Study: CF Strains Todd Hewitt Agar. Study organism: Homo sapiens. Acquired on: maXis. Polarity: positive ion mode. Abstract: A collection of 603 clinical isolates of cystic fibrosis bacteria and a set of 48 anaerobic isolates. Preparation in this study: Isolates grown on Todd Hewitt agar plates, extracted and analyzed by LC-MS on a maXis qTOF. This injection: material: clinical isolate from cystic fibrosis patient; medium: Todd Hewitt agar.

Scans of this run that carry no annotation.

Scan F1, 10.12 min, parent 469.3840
469.385 100
466.538 7
444.440 7
406.792 8
346.789 8
324.106 7
271.184 7
198.962 7
176.074 7
130.134 8

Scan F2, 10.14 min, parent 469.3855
469.386 100
466.365 23
466.323 9
434.069 8
283.040 10
219.113 10
212.241 8
181.092 8
154.085 8
136.085 11

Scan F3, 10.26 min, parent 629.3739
629.370 100
625.221 11
390.260 13
307.190 13
283.261 12
223.060 11
181.955 13
135.000 11
115.085 12
107.093 14

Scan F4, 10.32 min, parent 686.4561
643.439 25
571.466 18
549.485 100
547.473 27
373.240 16
324.295 16
259.155 16
233.175 19
216.922 16
190.903 47

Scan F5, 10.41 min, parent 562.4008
560.524 30
560.387 26
559.517 50
559.385 47
419.233 44
364.175 27
363.172 72
310.311 56
307.110 30
282.281 100

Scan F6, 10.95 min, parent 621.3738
619.573 15
619.442 24
619.429 22
619.359 36
554.388 16
553.384 43
314.183 20
313.234 14
313.178 100
111.112 15

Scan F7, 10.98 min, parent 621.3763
619.371 100
617.900 19
554.398 30
553.393 36
313.178 49
293.139 19
178.111 21
158.086 19
137.075 22
106.009 26

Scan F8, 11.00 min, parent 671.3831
671.380 100
669.428 21
652.451 14
640.432 14
430.758 14
384.149 19
321.227 15
285.846 14
212.198 14
97.069 19

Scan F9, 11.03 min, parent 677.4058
677.404 100
675.437 22
566.142 15
394.232 20
350.784 15
344.080 17
273.178 18
223.998 17
211.052 15
158.962 23

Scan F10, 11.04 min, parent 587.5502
587.549 100
585.500 7
563.016 6
481.225 5
385.175 6
300.823 5
300.292 5
216.924 5
181.952 5
161.949 5

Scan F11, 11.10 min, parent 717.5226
714.472 21
670.423 34
669.401 35
578.532 47
577.516 85
576.508 57
575.500 100
265.251 20
237.217 19
164.011 25

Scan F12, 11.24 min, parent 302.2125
302.214 100
201.079 10
188.071 38
186.060 9
177.068 9
176.067 17
175.065 15
147.070 17
146.060 9
122.983 9

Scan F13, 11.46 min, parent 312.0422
255.147 41
247.033 42
202.092 53
190.205 42
176.067 69
175.065 58
175.022 42
157.082 42
146.065 100
107.937 40

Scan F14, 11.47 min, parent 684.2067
431.096 36
429.093 100
361.028 38
359.031 77
355.069 61
342.020 29
341.025 44
285.010 29
225.046 40
167.061 38

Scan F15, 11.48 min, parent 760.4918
760.495 100
497.042 23
456.836 24
356.228 23
354.991 24
327.234 21
314.208 25
235.165 24
186.127 22
89.940 23

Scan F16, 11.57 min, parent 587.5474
587.547 100
585.479 9
584.869 10
584.379 13
565.357 9
459.311 14
216.923 15
175.136 9
158.967 12
90.975 9

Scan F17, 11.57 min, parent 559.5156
559.512 100
557.514 9
557.444 11
556.454 9
457.272 8
226.953 8
196.985 8
176.073 9
158.964 17
90.975 17

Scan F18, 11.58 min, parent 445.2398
445.243 100
400.241 26
399.231 36
294.890 19
286.256 21
243.938 22
216.920 22
177.054 21
176.064 26
107.091 22

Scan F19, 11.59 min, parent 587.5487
587.546 100
584.886 8
541.494 8
347.204 7
304.964 7
226.951 17
218.924 7
216.922 11
176.063 9
129.878 10

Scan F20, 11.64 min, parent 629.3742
629.375 100
585.527 16
580.557 13
562.371 13
404.790 13
371.251 15
290.202 13
226.950 29
138.134 15
115.089 29

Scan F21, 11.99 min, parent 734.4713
734.468 100
695.474 44
669.500 26
621.953 28
430.911 34
362.923 46
307.221 29
256.178 26
164.006 31
155.086 22

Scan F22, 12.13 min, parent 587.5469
587.547 100
585.530 36
408.090 15
361.323 17
284.275 15
256.913 17
255.967 15
226.949 20
216.924 21
176.068 16

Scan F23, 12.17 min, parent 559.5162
559.517 100
557.441 21
284.812 22
226.955 34
216.922 33
176.068 16
175.029 17
162.047 16
158.963 43
80.951 16

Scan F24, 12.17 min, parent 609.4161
609.421 100
606.435 18
457.841 19
337.092 17
310.314 35
272.886 17
233.114 18
217.082 17
200.954 20
155.999 17

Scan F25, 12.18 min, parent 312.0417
309.130 50
268.302 96
202.085 48
189.084 50
188.073 53
176.067 100
174.054 69
125.073 49
107.967 68
103.014 52

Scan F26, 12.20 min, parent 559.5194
559.518 100
286.810 14
226.953 50
225.009 14
218.941 15
200.954 14
190.973 14
158.964 27
148.935 14
90.978 16

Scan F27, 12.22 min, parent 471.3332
471.333 100
469.391 15
469.211 21
468.359 12
325.785 12
299.161 13
287.183 15
270.243 15
236.196 13
162.058 14

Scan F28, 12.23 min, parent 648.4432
646.443 93
432.008 59
384.089 59
314.111 62
312.042 57
233.191 57
228.966 59
226.948 100
186.120 57
177.116 57

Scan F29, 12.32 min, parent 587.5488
587.546 100
501.774 15
458.336 14
381.854 15
355.165 16
260.161 14
226.955 22
216.921 21
158.961 19
147.084 15

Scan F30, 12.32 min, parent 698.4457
698.452 65
695.489 38
680.455 49
528.327 37
502.857 37
362.920 49
229.142 45
226.952 100
200.125 42
176.133 40

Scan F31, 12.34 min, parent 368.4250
368.429 100
324.326 15
294.298 11
278.730 11
254.134 9
202.102 10
184.892 15
176.064 9
175.039 11
81.073 10

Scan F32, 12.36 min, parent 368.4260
368.428 100
349.328 10
325.331 12
324.340 11
233.914 14
213.130 15
185.889 11
184.887 13
81.075 14
81.057 10

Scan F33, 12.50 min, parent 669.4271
669.436 100
462.899 19
434.976 21
362.923 58
274.210 17
268.988 20
240.908 20
226.950 73
204.127 16
203.129 16

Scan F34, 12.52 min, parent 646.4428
592.396 50
591.392 100
408.264 38
345.720 38
302.711 41
293.676 36
258.159 37
177.134 37
157.132 36
87.046 36

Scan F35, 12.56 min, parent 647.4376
647.444 100
591.397 49
535.327 23
409.257 18
311.985 20
244.178 22
226.948 32
218.952 17
186.127 18
87.069 18

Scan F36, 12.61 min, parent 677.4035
677.409 100
675.550 18
675.426 19
437.974 18
410.862 18
240.855 18
226.948 26
216.921 17
204.075 18
175.031 17

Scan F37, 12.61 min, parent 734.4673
734.466 100
695.448 38
516.105 29
430.907 85
362.923 32
312.033 30
228.964 31
226.954 81
164.009 78
158.967 41

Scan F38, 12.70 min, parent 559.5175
559.518 100
515.318 14
489.282 9
301.213 15
265.149 8
222.984 8
158.990 8
158.967 10
150.099 8
90.986 9

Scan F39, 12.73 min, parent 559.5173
559.517 100
330.168 16
289.143 12
226.950 19
216.923 24
184.894 13
173.038 12
167.086 11
161.024 13
90.977 13

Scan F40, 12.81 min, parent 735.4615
735.453 100
597.481 19
575.498 21
537.399 24
478.242 18
298.974 16
226.948 44
177.126 18
164.009 49
120.967 19

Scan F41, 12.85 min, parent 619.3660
619.363 100
617.511 15
617.471 15
617.397 16
616.570 17
537.384 24
503.277 20
251.006 15
217.094 17
143.017 17

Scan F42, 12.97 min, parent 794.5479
665.466 11
664.454 43
663.450 100
608.394 20
607.392 42
552.329 14
551.324 27
537.400 14
352.894 12
130.161 25

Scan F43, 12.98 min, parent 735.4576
735.450 100
597.495 36
575.495 21
478.239 24
413.207 18
260.870 22
226.952 52
164.007 46
136.008 15
90.977 31

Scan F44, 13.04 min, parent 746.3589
686.317 25
685.308 22
665.341 22
664.340 32
663.342 100
607.282 64
552.234 31
551.232 49
495.177 19
86.082 29

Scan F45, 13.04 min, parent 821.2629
787.398 4
687.313 14
686.312 46
685.316 100
668.661 4
448.522 4
438.726 4
206.106 5
158.108 5
154.139 4

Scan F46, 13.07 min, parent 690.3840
688.324 20
687.321 100
686.317 42
550.391 5
549.391 7

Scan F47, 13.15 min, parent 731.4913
699.445 4
689.456 10
688.442 28
687.442 71
686.436 100
686.349 6
685.433 10
551.326 4
226.951 8
164.009 4

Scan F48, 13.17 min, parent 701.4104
701.412 39
698.952 19
698.452 40
362.929 21
229.031 17
227.959 19
226.953 100
226.882 24
200.953 23
158.964 31
